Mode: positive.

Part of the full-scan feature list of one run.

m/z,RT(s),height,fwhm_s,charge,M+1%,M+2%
486.512,931,1.1e1,6,-,-,-
602.569,932,3.4e1,10,-,-,-
577.554,932,3.2e1,11,-,-,-
678.699,932,2.5e1,9,-,-,-
482.485,932,1.8e1,3,-,-,-
457.352,932,1.8e1,3,-,-,-
675.675,932,1.4e1,5,-,-,-
550.541,932,5.0e1,4,-,-,-
590.579,932,4.6e1,3,-,-,-
664.673,932,3.6e1,10,-,-,-
589.552,932,2.7e1,2,-,-,-
586.547,932,2.5e1,10,-,-,-
927.246,932,2.3e1,4,-,-,-
603.566,932,2.3e1,4,-,-,-
688.673,932,2.2e1,5,1,61,-
532.501,932,2.0e1,7,-,-,-
673.656,932,1.4e1,5,-,-,-
443.343,932,1.4e1,4,-,-,-
559.506,932,1.3e1,4,-,-,-
117.967,932,1.3e1,6,-,-,-
137.968,932,1.0e1,9,-,-,-
245.885,933,4.7e1,13,-,-,-
526.532,933,3.8e1,5,-,-,-
600.548,933,2.9e1,5,-,-,-
114.016,933,2.1e1,8,-,-,-
569.596,933,1.9e1,11,-,-,-
244.891,933,1.6e1,5,-,-,-
659.643,933,1.4e1,5,-,-,-
554.565,933,5.1e1,11,-,-,-
507.275,933,3.8e1,5,-,-,-
484.492,933,2.5e1,17,-,-,-
692.686,933,2.4e1,3,-,-,-
628.594,933,2.3e1,6,-,-,-
614.576,933,2.1e1,3,-,-,-
113.520,933,1.5e1,15,-,-,-
582.607,934,3.8e1,5,-,-,-
662.654,934,3.3e1,3,-,-,-
610.629,934,3.2e1,5,-,-,-
660.662,934,3.1e1,7,-,-,-
591.577,934,2.9e1,6,-,-,-
284.919,934,2.8e1,3,-,-,-
676.690,934,2.3e1,3,-,-,-
927.257,934,2.2e1,9,-,-,-
617.584,934,2.2e1,6,-,-,-
645.631,934,2.1e1,7,-,-,-
102.132,934,1.4e1,19,-,-,-
627.568,934,1.4e1,8,-,-,-
145.957,934,3.7e1,4,-,-,-
567.567,934,3.3e1,4,-,-,-
621.627,934,3.2e1,4,-,-,-
593.590,934,2.9e1,12,-,-,-
539.542,934,2.7e1,14,-,-,-
607.611,934,2.5e1,5,-,-,-
638.667,934,2.4e1,3,-,-,-
401.298,934,2.1e1,3,-,-,-
586.558,934,2.1e1,3,-,-,-
573.523,934,1.9e1,10,-,-,-
103.957,934,1.8e1,5,-,-,-
728.723,934,1.5e1,10,-,-,-
507.488,934,1.2e1,4,-,-,-
136.028,934,1.1e1,4,-,-,-
484.396,934,1.1e1,4,-,-,-
632.612,935,4.2e1,16,-,-,-
223.994,935,4.1e1,11,-,-,-
636.649,935,3.7e1,12,-,-,-
600.559,935,3.1e1,5,-,-,-
644.624,935,2.6e1,14,-,-,-
156.993,935,1.5e1,5,-,-,-
519.474,935,1.4e1,4,-,-,-
167.994,935,1.3e1,4,-,-,-
458.478,935,1.1e1,5,-,-,-
650.663,936,4.0e1,8,-,-,-
624.650,936,3.7e1,6,-,-,-
546.512,936,3.1e1,12,-,-,-
549.520,936,3.1e1,4,-,-,-
496.498,936,3.1e1,7,-,-,-
556.573,936,2.3e1,4,-,-,-
555.574,936,1.8e1,7,-,-,-
580.589,936,4.5e1,9,-,-,-
591.569,936,3.4e1,6,-,-,-
596.623,936,3.3e1,2,-,-,-
597.638,936,2.3e1,6,-,-,-
647.640,936,2.1e1,7,-,-,-
483.484,936,1.3e1,4,-,-,-
608.616,937,4.8e1,9,-,-,-
407.339,937,4.4e1,4,-,-,-
656.610,937,3.3e1,11,-,-,-
603.568,937,2.7e1,3,-,-,-
508.486,937,2.6e1,8,-,-,-
605.589,937,2.6e1,8,-,-,-
110.019,937,2.5e1,4,-,-,-
484.410,937,2.4e1,3,-,-,-
631.600,937,2.3e1,3,-,-,-
714.707,937,1.8e1,6,-,-,-
158.968,937,1.5e1,4,-,-,-
100.958,937,1.5e1,5,-,-,-
147.936,937,1.1e1,5,-,-,-
302.905,937,1.0e1,5,-,-,-
105.957,937,1.0e1,3,-,-,-
616.583,937,3.6e1,8,-,-,-
569.589,937,2.4e1,13,-,-,-
589.545,937,2.2e1,6,-,-,-
635.620,937,2.0e1,4,-,-,-
542.569,937,2.0e1,12,-,-,-
429.412,937,1.6e1,3,-,-,-
336.323,937,1.4e1,4,-,-,-
314.278,937,1.4e1,5,-,-,-
594.608,938,5.1e1,8,1,59,-
662.660,938,4.2e1,5,-,-,-
660.650,938,3.6e1,16,-,-,-
114.019,938,2.2e1,9,-,-,-
544.495,938,1.7e1,6,-,-,-
117.963,938,1.6e1,5,-,-,-
619.596,938,2.5e1,8,-,-,-
615.564,938,2.4e1,6,-,-,-
673.636,938,1.9e1,6,-,-,-
562.539,939,5.0e1,14,-,-,-
632.624,939,4.6e1,8,-,-,-
223.995,939,3.5e1,16,-,-,-
313.279,939,3.2e1,7,-,-,-
498.505,939,2.7e1,4,-,-,-
521.503,939,2.1e1,9,-,-,-
537.518,939,1.9e1,3,-,-,-
518.467,939,1.9e1,5,-,-,-
470.475,939,1.9e1,6,-,-,-
710.667,939,1.6e1,4,-,-,-
533.485,939,1.5e1,3,-,-,-
102.095,939,9.2e0,5,-,-,-
228.204,939,9.1e0,4,-,-,-
606.597,939,5.1e1,4,-,-,-
648.656,939,4.3e1,5,-,-,-
510.505,939,3.5e1,4,-,-,-
145.961,939,3.4e1,8,-,-,-
512.519,939,3.4e1,4,-,-,-
551.547,939,3.1e1,6,-,-,-
702.693,939,2.1e1,11,-,-,-
357.261,939,2.1e1,6,-,-,-
706.718,939,2.0e1,5,-,-,-
453.799,939,2.0e1,6,-,-,-
716.699,939,1.6e1,4,-,-,-
574.539,940,3.8e1,10,-,-,-
676.684,940,3.6e1,7,-,-,-
639.654,940,2.2e1,3,-,-,-
541.554,940,2.2e1,9,-,-,-
401.286,940,2.0e1,6,-,-,-
598.641,940,2.0e1,6,-,-,-
659.635,940,1.9e1,5,-,-,-
526.542,940,3.4e1,5,-,-,-
520.492,940,3.1e1,21,-,-,-
508.492,940,3.1e1,11,-,-,-
678.687,940,2.6e1,8,-,-,-
672.637,940,2.6e1,6,-,-,-
645.621,940,2.5e1,7,-,-,-
466.440,940,1.3e1,4,-,-,-
186.985,941,4.4e1,9,-,-,-
284.916,941,3.2e1,15,-,-,-
593.582,941,3.1e1,5,-,-,-
621.631,941,2.9e1,3,-,-,-
612.642,941,2.4e1,3,-,-,-
429.404,941,2.3e1,3,-,-,-
598.521,941,1.8e1,5,-,-,-
667.712,941,1.0e1,4,-,-,-
746.771,941,1.0e1,5,-,-,-
149.028,941,1.0e1,5,-,-,-
534.508,941,3.6e1,12,-,-,-
696.615,941,1.2e1,5,-,-,-
588.545,942,3.7e1,7,-,-,-
609.616,942,3.0e1,8,-,-,-
523.502,942,2.9e1,6,-,-,-
674.661,942,2.7e1,13,-,-,-
357.271,942,2.2e1,3,-,-,-
692.717,942,2.1e1,4,-,-,-
558.513,942,2.1e1,5,-,-,-
449.373,942,1.3e1,4,-,-,-
286.919,942,1.3e1,6,-,-,-
186.987,942,3.8e1,9,-,-,-
602.579,942,3.7e1,12,-,-,-
507.280,942,3.0e1,3,-,-,-
635.632,942,2.6e1,5,-,-,-
665.682,943,2.7e1,4,-,-,-
531.397,943,1.5e1,4,-,-,-
438.408,943,1.5e1,5,-,-,-
543.464,943,1.2e1,8,-,-,-
610.634,943,4.9e1,4,-,-,-
521.483,943,1.4e1,10,-,-,-
490.433,943,1.2e1,3,-,-,-
530.476,943,1.2e1,10,-,-,-
779.435,943,1.1e1,4,-,-,-
468.400,943,1.1e1,4,-,-,-
608.616,944,5.1e1,5,-,-,-
590.569,944,4.9e1,13,-,-,-
526.536,944,4.1e1,7,-,-,-
100.014,944,3.6e1,9,-,-,-
589.554,944,2.7e1,5,-,-,-
763.455,944,2.4e1,2,-,-,-
584.611,944,2.2e1,5,-,-,-
601.551,944,2.1e1,3,-,-,-
468.459,944,1.7e1,6,-,-,-
445.326,944,1.6e1,4,-,-,-
509.355,944,1.5e1,4,-,-,-
